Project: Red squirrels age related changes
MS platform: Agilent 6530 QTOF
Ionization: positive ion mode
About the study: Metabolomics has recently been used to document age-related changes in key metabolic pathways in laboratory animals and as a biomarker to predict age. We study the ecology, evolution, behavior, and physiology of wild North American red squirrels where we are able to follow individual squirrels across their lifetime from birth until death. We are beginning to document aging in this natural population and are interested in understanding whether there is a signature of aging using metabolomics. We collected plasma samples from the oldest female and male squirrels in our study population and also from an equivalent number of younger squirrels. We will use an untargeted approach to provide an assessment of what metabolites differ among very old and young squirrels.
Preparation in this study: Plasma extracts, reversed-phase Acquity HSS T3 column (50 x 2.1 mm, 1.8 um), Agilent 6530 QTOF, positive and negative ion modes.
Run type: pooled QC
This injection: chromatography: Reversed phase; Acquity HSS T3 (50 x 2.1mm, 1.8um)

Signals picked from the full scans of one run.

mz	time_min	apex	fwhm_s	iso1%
834.061	18.03	5.1e3	6	76
663.051	18.03	4.5e3	6	-
551.287	18.03	3.0e3	5	-
818.146	18.03	3.0e3	4	-
810.832	18.03	2.9e3	7	59
827.812	18.03	2.5e3	7	-
833.811	18.04	3.7e3	7	128
662.852	18.04	3.2e3	6	-
409.259	18.04	2.6e3	4	30
835.062	18.04	2.3e3	5	75
811.079	18.04	2.3e3	6	49
479.335	18.04	2.3e3	5	34
519.330	18.05	4.1e3	5	37
837.799	18.05	2.5e3	7	69
356.280	18.06	9.2e3	5	26
761.066	18.08	4.3e3	6	75
760.817	18.10	3.1e3	5	135
231.134	18.12	2.3e3	4	-
351.215	18.13	3.0e3	7	-
566.353	18.13	6.4e3	6	32
344.278	18.13	2.5e3	5	-
261.182	18.13	2.3e3	5	-
267.158	18.14	5.4e3	5	-
241.179	18.15	2.4e3	8	-
281.174	18.16	4.3e3	5	-
140.989	18.16	2.8e3	15	-
269.212	18.17	5.6e3	6	23
168.983	18.17	3.4e3	252	-
251.164	18.19	2.6e3	6	-
143.994	18.21	3.4e3	5	-
955.317	18.23	2.9e3	10	-
954.923	18.23	5.1e3	11	-
955.127	18.23	4.2e3	10	-
795.769	18.23	2.8e3	8	81
954.526	18.24	3.3e3	10	-
297.188	18.25	3.4e3	5	27
355.189	18.25	2.4e3	4	-
995.412	18.26	5.5e3	5	105
954.725	18.26	4.6e3	12	24
140.962	18.26	2.3e3	5	-
746.810	18.27	4.3e3	6	74
747.059	18.27	4.2e3	5	-
225.148	18.27	2.7e3	10	-
746.560	18.28	2.6e3	6	64
995.079	18.28	3.1e3	5	-
410.292	18.28	2.5e3	4	-
143.963	18.30	8.4e3	6	-
341.120	18.30	2.5e3	3	-
357.205	18.31	4.5e3	6	22
237.155	18.31	2.9e3	3	-
267.162	18.32	2.6e3	2	28
289.143	18.33	1.1e4	5	18
235.135	18.33	9.5e3	5	15
149.060	18.33	4.3e3	5	-
239.162	18.33	9.0e3	6	19
123.004	18.34	2.8e3	189	-
199.169	18.34	2.3e3	5	-
371.223	18.37	3.4e3	4	23
207.136	18.37	3.1e3	5	-
185.151	18.38	2.7e3	6	-
200.025	18.38	2.4e3	37	-
349.202	18.39	3.4e3	4	-
314.216	18.41	3.5e3	5	-
382.296	18.41	3.2e3	5	-
684.165	18.42	7.8e3	5	45
815.334	18.42	3.6e3	7	-
158.010	18.42	2.9e3	94	-
614.182	18.43	8.5e3	6	45
183.139	18.43	5.7e3	5	12
674.137	18.43	5.3e3	7	41
651.146	18.43	4.8e3	6	48
309.205	18.44	4.5e3	7	23
461.253	18.51	3.6e3	6	-
501.262	18.51	2.6e3	4	-
351.217	18.52	3.0e3	7	-
277.146	18.53	6.7e3	3	-
572.232	18.53	2.5e3	4	-
337.234	18.53	2.4e3	3	23
560.264	18.53	8.9e3	10	33
570.218	18.53	7.6e3	9	40
237.151	18.53	6.5e3	3	-
469.187	18.53	2.3e3	4	-
516.298	18.54	9.1e3	8	33
569.214	18.54	5.1e3	9	-
462.268	18.55	1.3e4	9	35
357.205	18.55	8.6e3	5	27
533.325	18.55	7.1e3	9	32
285.104	18.55	5.3e3	5	21
335.221	18.55	4.7e3	12	24
387.219	18.55	2.3e3	6	-
331.228	18.56	1.4e4	5	26
585.230	18.56	3.7e3	5	48
254.085	18.56	3.4e3	5	-
317.212	18.56	2.9e3	6	22
461.231	18.58	3.4e3	5	-
261.185	18.58	8.5e3	5	19
475.169	18.58	4.0e3	5	26
401.197	18.58	3.9e3	4	30
227.085	18.58	3.7e3	6	36
295.114	18.58	3.4e3	6	-
119.086	18.58	3.0e3	5	-
771.408	18.58	2.7e3	4	-
716.419	18.59	1.4e4	4	47
238.089	18.59	1.2e4	4	27
313.093	18.59	9.3e3	5	20
851.399	18.59	8.7e3	4	60
446.255	18.59	4.7e3	6	-
419.209	18.59	4.3e3	6	-
491.137	18.59	3.9e3	6	31
453.170	18.59	3.2e3	5	-
535.266	18.59	2.8e3	3	-
818.500	18.59	2.7e3	4	47
285.192	18.60	4.4e3	5	21
521.172	18.60	3.9e3	6	-
481.183	18.60	2.3e3	6	-
337.202	18.61	7.1e3	4	24
213.185	18.62	2.4e3	5	-
315.214	18.62	2.3e3	4	-
271.108	18.64	3.8e3	5	-
235.169	18.64	2.2e3	5	-
271.110	18.65	3.7e3	6	-
140.993	18.67	2.5e3	3	-
456.331	18.68	3.1e3	5	-
199.169	18.68	5.8e3	5	18
239.162	18.68	4.7e3	6	19
181.159	18.68	3.3e3	5	14
552.258	18.71	4.4e3	5	33
113.964	18.73	4.6e3	311	-
343.224	18.74	2.7e3	5	-
477.300	18.77	7.5e3	5	27
357.189	18.77	4.5e3	4	21
155.143	18.78	4.8e3	5	19
470.288	18.78	2.7e3	4	37
277.179	18.78	6.5e3	5	-
492.273	18.78	3.7e3	7	35
215.165	18.78	3.1e3	5	-
469.283	18.78	2.8e3	8	-
221.152	18.79	2.8e3	6	26
697.304	18.80	2.7e3	10	46
342.266	18.81	2.5e3	5	-
195.104	18.82	2.6e3	19	20
251.166	18.83	4.0e3	5	-
291.159	18.83	5.0e3	4	-
296.220	18.83	3.5e3	6	-
620.402	18.87	5.8e3	5	42
351.219	18.87	4.2e3	6	-
143.031	18.88	2.6e3	22	-
367.244	18.88	2.4e3	30	39
357.204	18.89	4.9e3	5	26
198.186	18.90	4.9e3	5	-
220.167	18.90	3.3e3	5	-
358.296	18.92	1.4e4	5	24
437.197	18.92	4.9e3	5	27
335.222	18.92	3.6e3	7	27
371.219	18.93	3.1e3	6	25
142.967	18.94	5.1e3	18	-
355.247	18.98	2.8e3	3	32
323.219	19.00	5.8e3	5	27
301.234	19.00	2.6e3	5	-
353.230	19.01	4.4e3	6	29
244.228	19.02	4.6e3	6	-
144.586	19.02	3.0e3	4	-
95.086	19.02	2.2e3	5	-
135.117	19.03	9.0e3	5	16
153.127	19.03	8.8e3	4	14
311.156	19.03	4.0e3	6	-
223.205	19.03	1.1e4	6	18
477.300	19.03	5.8e3	5	26
265.175	19.03	4.6e3	4	-
339.214	19.04	2.5e3	7	-
253.178	19.05	3.0e3	7	-
139.968	19.05	2.9e3	7	-
116.986	19.08	5.0e3	302	-
142.967	19.08	4.9e3	32	-
517.245	19.08	2.6e3	5	25
519.330	19.08	6.3e3	5	35
479.334	19.08	5.0e3	5	37
437.215	19.10	3.4e3	6	22
395.206	19.11	3.0e3	6	27
265.179	19.12	6.3e3	7	21
328.232	19.13	9.0e3	4	29
343.225	19.15	3.0e3	6	27
370.296	19.18	4.8e3	5	25
140.989	19.18	3.1e3	6	-
243.136	19.20	3.2e3	8	-
143.030	19.20	2.3e3	10	-
343.296	19.21	1.2e4	5	21
365.278	19.21	3.0e3	4	28
357.205	19.23	4.2e3	9	32
413.268	19.24	2.6e3	5	29
353.231	19.28	6.9e3	6	-
121.098	19.28	2.9e3	4	-
209.190	19.28	1.4e4	5	17
135.117	19.28	8.4e3	5	16
153.127	19.28	8.2e3	5	14
244.227	19.28	5.1e3	5	18
295.223	19.28	3.8e3	6	26
337.232	19.28	3.3e3	9	-
144.586	19.28	3.2e3	4	-
223.206	19.29	1.0e4	5	21
355.217	19.29	3.2e3	3	-
311.153	19.29	2.9e3	5	-
351.248	19.29	2.3e3	5	-
395.206	19.30	6.3e3	5	21
777.621	19.34	3.7e3	9	-
233.190	19.35	5.4e3	5	19
875.066	19.35	4.9e3	13	-
359.220	19.35	2.5e3	7	-
874.582	19.36	9.1e3	13	-
874.701	19.36	9.0e3	17	-
874.451	19.36	6.4e3	5	-
875.203	19.36	2.6e3	6	-
971.640	19.37	1.1e4	16	-
850.185	19.37	9.9e3	15	-
281.175	19.37	4.3e3	5	-
972.071	19.37	3.2e3	5	-
755.826	19.37	3.1e3	5	-
850.310	19.38	7.1e3	14	-
335.251	19.38	4.8e3	3	-
755.720	19.38	4.5e3	14	-
850.433	19.38	4.3e3	8	-
755.283	19.38	2.3e3	7	190
999.376	19.38	1.0e4	9	-
874.825	19.38	8.3e3	15	-
999.236	19.38	8.1e3	8	-
299.163	19.38	7.4e3	3	-
874.949	19.38	6.1e3	14	-
304.231	19.38	3.0e3	7	-
777.841	19.38	2.5e3	10	-
849.691	19.39	1.2e4	11	-
999.095	19.39	5.1e3	8	-
875.190	19.39	3.0e3	9	-
849.817	19.40	1.4e4	12	-
849.569	19.40	6.3e3	7	-
325.234	19.40	6.3e3	5	22
755.503	19.40	4.2e3	12	76
755.386	19.40	3.4e3	6	-
140.989	19.40	3.1e3	3	-
971.777	19.41	6.8e3	12	-
265.181	19.41	2.8e3	11	21
337.235	19.41	2.8e3	8	-
456.261	19.43	1.1e4	5	31
523.186	19.43	4.5e3	5	32
493.154	19.43	4.1e3	5	31
403.213	19.43	3.7e3	6	22
850.560	19.43	2.7e3	11	-
665.373	19.43	2.5e3	5	37
477.187	19.43	2.3e3	5	-
492.148	19.43	2.2e3	6	-
440.293	19.43	1.1e4	5	28
400.307	19.43	7.9e3	5	26
239.096	19.43	7.9e3	5	27
263.201	19.43	7.6e3	5	19
421.222	19.43	3.2e3	4	29
313.095	19.43	3.1e3	5	-
483.198	19.43	2.6e3	7	-
777.515	19.43	2.5e3	8	-
848.564	19.44	3.7e3	3	-
777.732	19.44	2.4e3	9	-
634.418	19.46	9.6e3	6	36
437.196	19.46	7.5e3	5	30
529.314	19.46	5.1e3	5	35
415.215	19.46	2.6e3	5	-
307.157	19.47	8.4e3	6	19
435.288	19.47	2.7e3	4	37
406.223	19.47	2.5e3	5	-
776.061	19.48	2.6e3	12	-
997.375	19.48	6.5e3	15	-
389.202	19.48	4.2e3	6	26
875.203	19.48	2.5e3	8	-
974.639	19.48	2.4e3	10	-
972.211	19.48	2.3e3	5	-
997.517	19.49	6.9e3	15	-
335.223	19.49	5.4e3	6	23
997.229	19.49	5.3e3	8	-
848.561	19.49	5.2e3	7	-
872.830	19.49	5.1e3	7	-
997.094	19.49	2.9e3	13	-
357.207	19.49	2.8e3	7	30
873.316	19.49	2.6e3	4	-
271.136	19.49	2.6e3	5	-
848.063	19.50	1.0e4	11	-
847.930	19.50	7.5e3	5	93
277.179	19.50	3.0e3	6	-
848.819	19.50	2.3e3	6	-
968.932	19.51	1.4e4	14	-
848.311	19.51	9.4e3	15	-
969.917	19.51	3.1e3	5	-
253.215	19.51	2.8e3	5	-
969.498	19.52	1.2e4	14	-
848.187	19.52	1.1e4	14	-
331.189	19.52	7.3e3	4	21
872.952	19.52	5.8e3	15	-
309.206	19.52	5.7e3	5	-
848.677	19.52	3.3e3	12	-
875.071	19.52	2.4e3	7	-
968.790	19.53	7.6e3	14	-
753.941	19.53	3.7e3	7	-
235.167	19.53	3.7e3	5	-
99.970	19.53	3.6e3	272	-
753.833	19.53	2.6e3	13	-
997.656	19.53	5.8e3	16	-
873.196	19.53	4.0e3	14	-
997.930	19.53	3.3e3	5	-
534.319	19.56	3.4e3	5	28
512.336	19.57	6.2e3	5	37
969.773	19.57	5.1e3	7	-
158.010	19.58	2.5e3	53	-
373.244	19.58	2.3e3	5	-
359.219	19.58	5.1e3	6	23
338.267	19.58	3.9e3	5	-
971.777	19.59	2.6e3	3	-
317.231	19.59	2.3e3	5	-
458.348	19.60	2.8e3	5	-
321.214	19.61	2.4e3	4	-
289.179	19.62	3.4e3	9	26
140.993	19.63	3.3e3	66	-
231.138	19.63	2.6e3	5	-
263.166	19.63	4.4e3	4	19
304.160	19.63	3.2e3	3	-
265.178	19.63	3.2e3	15	-
186.984	19.64	3.7e3	251	-
872.824	19.64	2.5e3	5	-
298.274	19.65	2.4e3	6	-
847.923	19.66	4.5e3	4	-
371.208	19.68	3.1e3	5	-
435.201	19.68	3.1e3	5	-
983.678	19.68	5.0e3	4	61
848.432	19.68	3.3e3	10	-
565.307	19.69	4.4e3	5	33
892.013	19.71	4.5e3	4	-
295.224	19.73	3.9e3	5	-
313.237	19.73	3.9e3	5	-
947.717	19.73	3.4e3	5	-
288.253	19.73	2.9e3	5	-
253.214	19.73	2.7e3	3	-
285.222	19.73	2.3e3	5	-
606.340	19.73	6.1e3	7	35
969.489	19.73	3.3e3	7	-
301.217	19.74	6.2e3	6	22
129.981	19.74	2.9e3	48	-
333.206	19.74	2.5e3	16	-
396.310	19.76	3.0e3	5	-
513.320	19.77	1.1e4	5	42
291.196	19.78	1.0e4	5	23
455.315	19.78	2.5e3	4	-
399.199	19.78	2.7e3	8	-
267.194	19.79	6.6e3	6	-
227.200	19.79	4.1e3	6	-
479.338	19.79	2.4e3	5	43
435.200	19.80	8.0e3	5	28
970.936	19.80	2.7e3	3	-
237.184	19.81	2.5e3	6	-
191.179	19.82	4.9e3	5	-
145.955	19.82	4.1e3	274	-
143.961	19.83	9.8e3	95	-
251.167	19.83	3.8e3	3	-
357.205	19.85	5.0e3	5	23
372.311	19.86	4.1e3	4	-
221.152	19.86	3.8e3	6	-
263.164	19.86	3.7e3	4	-
239.164	19.87	1.2e4	5	15
606.342	19.88	5.2e3	5	42
758.613	19.88	2.7e3	5	-
139.967	19.88	2.5e3	39	-
140.962	19.91	2.3e3	32	-
258.279	19.92	2.6e3	6	-
184.987	19.93	8.5e3	353	-
303.159	19.93	5.1e3	5	19
251.198	19.93	3.4e3	4	-
142.967	19.94	3.9e3	15	-
279.195	19.94	2.9e3	7	-
265.180	19.96	4.4e3	6	-
296.224	19.97	6.5e3	5	-
420.278	19.97	3.0e3	5	-
833.855	19.97	2.4e3	5	-
301.179	19.98	9.4e3	5	24
311.123	19.98	3.0e3	4	-
185.153	19.98	2.3e3	6	-
296.222	19.98	6.5e3	6	-
297.236	19.99	2.9e3	7	-
332.279	20.00	4.2e3	5	-
191.180	20.00	4.0e3	6	-
433.177	20.01	2.7e3	5	-
331.211	20.02	2.5e3	3	-
624.312	20.02	2.3e3	5	48
445.331	20.03	5.7e3	4	31
299.120	20.03	5.3e3	5	-
961.696	20.03	4.8e3	3	71
851.546	20.03	4.6e3	5	65
252.129	20.03	4.0e3	4	-
339.252	20.03	3.5e3	6	-
268.100	20.03	2.7e3	4	-
512.396	20.03	2.4e3	4	-
606.332	20.04	7.3e3	5	44
463.341	20.04	5.7e3	5	-
622.303	20.04	4.3e3	6	-
691.442	20.04	3.0e3	4	-
597.329	20.04	2.8e3	6	-
526.411	20.04	2.6e3	5	-
